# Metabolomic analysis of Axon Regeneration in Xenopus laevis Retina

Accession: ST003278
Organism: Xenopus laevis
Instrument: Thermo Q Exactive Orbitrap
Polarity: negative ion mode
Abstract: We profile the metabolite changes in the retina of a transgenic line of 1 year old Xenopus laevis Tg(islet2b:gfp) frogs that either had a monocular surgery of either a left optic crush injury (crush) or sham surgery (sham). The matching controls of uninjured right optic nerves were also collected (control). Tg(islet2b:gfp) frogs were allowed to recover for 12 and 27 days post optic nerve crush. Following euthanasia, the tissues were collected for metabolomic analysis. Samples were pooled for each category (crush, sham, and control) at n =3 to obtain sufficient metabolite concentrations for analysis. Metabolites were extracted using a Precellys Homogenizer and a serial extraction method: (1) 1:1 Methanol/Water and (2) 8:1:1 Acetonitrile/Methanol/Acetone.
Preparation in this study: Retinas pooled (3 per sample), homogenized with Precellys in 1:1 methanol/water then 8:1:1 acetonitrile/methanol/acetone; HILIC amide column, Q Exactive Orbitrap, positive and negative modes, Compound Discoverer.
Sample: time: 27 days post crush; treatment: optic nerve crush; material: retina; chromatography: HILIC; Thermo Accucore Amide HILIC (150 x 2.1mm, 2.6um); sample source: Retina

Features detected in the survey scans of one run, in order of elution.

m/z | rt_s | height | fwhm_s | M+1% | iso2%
215.8682 | 127 | 4.7e3 | 14 | - | -
202.7958 | 127 | 4.7e3 | 8 | - | -
249.7893 | 127 | 4.6e3 | 10 | - | -
336.8591 | 127 | 4.5e3 | 10 | - | -
240.8553 | 127 | 4.4e3 | 7 | - | -
108.9345 | 127 | 4.1e3 | 9 | - | -
248.7410 | 127 | 4.1e3 | 12 | - | -
174.8642 | 127 | 4.0e3 | 10 | - | -
194.9238 | 127 | 3.9e3 | 10 | - | -
117.0182 | 127 | 3.9e3 | 14 | - | -
214.8201 | 127 | 3.8e3 | 10 | - | -
135.9119 | 127 | 3.7e3 | 10 | - | -
100.9038 | 127 | 3.5e3 | 17 | - | -
168.8747 | 127 | 3.5e3 | 9 | - | -
156.0558 | 127 | 3.4e3 | 13 | - | -
270.7512 | 127 | 3.4e3 | 10 | - | -
225.8971 | 127 | 3.3e3 | 16 | - | -
789.4228 | 127 | 3.3e3 | 12 | - | -
250.1117 | 127 | 3.3e3 | 16 | - | -
400.9096 | 127 | 3.3e3 | 15 | - | -
228.0512 | 127 | 3.3e3 | 6 | - | -
115.0026 | 127 | 3.1e3 | 14 | - | -
154.9228 | 127 | 2.9e3 | 13 | - | -
265.9509 | 127 | 2.8e3 | 10 | - | -
262.7668 | 127 | 2.7e3 | 15 | - | -
139.8960 | 127 | 2.7e3 | 10 | - | -
329.6575 | 127 | 2.6e3 | 10 | - | -
253.7843 | 127 | 2.6e3 | 15 | - | -
121.9430 | 127 | 2.5e3 | 12 | - | -
144.8534 | 127 | 2.5e3 | 12 | - | -
135.0749 | 127 | 2.5e3 | 9 | - | -
520.9107 | 127 | 2.4e3 | 8 | - | -
288.7565 | 127 | 2.4e3 | 9 | - | -
257.9192 | 127 | 2.4e3 | 10 | - | -
268.7532 | 127 | 2.4e3 | 15 | - | -
321.1029 | 127 | 2.3e3 | 14 | - | -
498.7844 | 127 | 2.3e3 | 8 | - | -
148.9035 | 127 | 2.2e3 | 9 | - | -
249.9422 | 127 | 2.1e3 | 12 | - | -
362.1016 | 127 | 2.1e3 | 6 | - | -
250.8841 | 127 | 2.0e3 | 7 | - | -
121.9120 | 127 | 1.9e3 | 41 | - | -
116.9274 | 127 | 1.9e3 | 15 | - | -
231.0708 | 127 | 1.7e3 | 24 | - | -
306.7727 | 127 | 1.7e3 | 6 | - | -
82.9529 | 128 | 3.0e4 | 9 | - | -
78.9176 | 128 | 2.0e4 | 9 | - | -
102.9557 | 128 | 9.2e3 | 7 | - | -
118.0135 | 128 | 7.9e3 | 4 | - | -
351.9108 | 128 | 7.4e3 | 12 | - | -
332.9222 | 128 | 7.3e3 | 7 | - | -
311.1689 | 128 | 5.7e3 | 13 | - | -
452.9233 | 128 | 5.1e3 | 8 | - | -
188.8435 | 128 | 5.0e3 | 12 | - | -
349.9129 | 128 | 4.6e3 | 13 | - | -
210.8836 | 128 | 4.1e3 | 14 | - | -
306.9195 | 128 | 3.8e3 | 6 | - | -
118.9297 | 128 | 3.7e3 | 7 | - | -
216.8180 | 128 | 3.6e3 | 6 | - | -
468.8969 | 128 | 3.3e3 | 9 | - | -
339.2002 | 128 | 3.2e3 | 14 | - | -
789.4060 | 128 | 2.8e3 | 12 | - | -
258.8297 | 128 | 2.8e3 | 10 | - | -
191.9284 | 128 | 2.8e3 | 7 | - | -
87.7140 | 128 | 2.7e3 | 7 | - | -
87.7156 | 128 | 2.7e3 | 9 | - | -
325.8334 | 128 | 2.6e3 | 10 | - | -
260.8276 | 128 | 2.6e3 | 8 | - | -
107.9846 | 128 | 1.7e3 | 14 | - | -
87.7136 | 128 | 1.5e3 | 17 | - | -
186.8455 | 129 | 3.2e3 | 16 | - | -
368.0840 | 129 | 2.1e3 | 21 | - | -
132.8634 | 129 | 1.9e3 | 6 | - | -
266.7795 | 129 | 1.7e3 | 9 | - | -
98.9056 | 131 | 6.6e3 | 16 | - | -
374.9069 | 131 | 2.4e3 | 9 | - | -
316.8013 | 131 | 2.3e3 | 10 | - | -
291.7001 | 131 | 2.2e3 | 10 | - | -
102.9008 | 131 | 1.8e3 | 10 | - | -
265.7502 | 132 | 3.7e4 | 13 | - | -
139.0009 | 132 | 3.1e4 | 9 | - | -
186.0013 | 132 | 2.2e4 | 4 | - | -
201.8211 | 132 | 1.9e4 | 5 | - | -
311.6978 | 132 | 1.5e4 | 10 | - | -
313.6958 | 132 | 1.5e4 | 10 | - | -
271.7438 | 132 | 1.4e4 | 13 | - | -
309.6997 | 132 | 4.6e3 | 12 | - | -
167.8508 | 132 | 3.9e3 | 10 | - | -
312.7314 | 132 | 3.4e3 | 9 | - | -
356.6809 | 132 | 3.2e3 | 7 | - | -
292.7527 | 132 | 1.6e3 | 20 | - | -
432.0967 | 132 | 1.6e3 | 6 | - | -
198.8079 | 133 | 1.8e4 | 21 | - | -
172.8671 | 133 | 1.5e4 | 3 | - | -
315.6938 | 133 | 6.1e3 | 10 | - | -
169.8488 | 133 | 4.5e3 | 13 | - | -
273.8274 | 133 | 4.0e3 | 9 | - | -
146.8909 | 133 | 3.0e3 | 15 | - | -
290.7546 | 133 | 2.9e3 | 13 | - | -
183.8477 | 133 | 2.7e3 | 15 | - | -
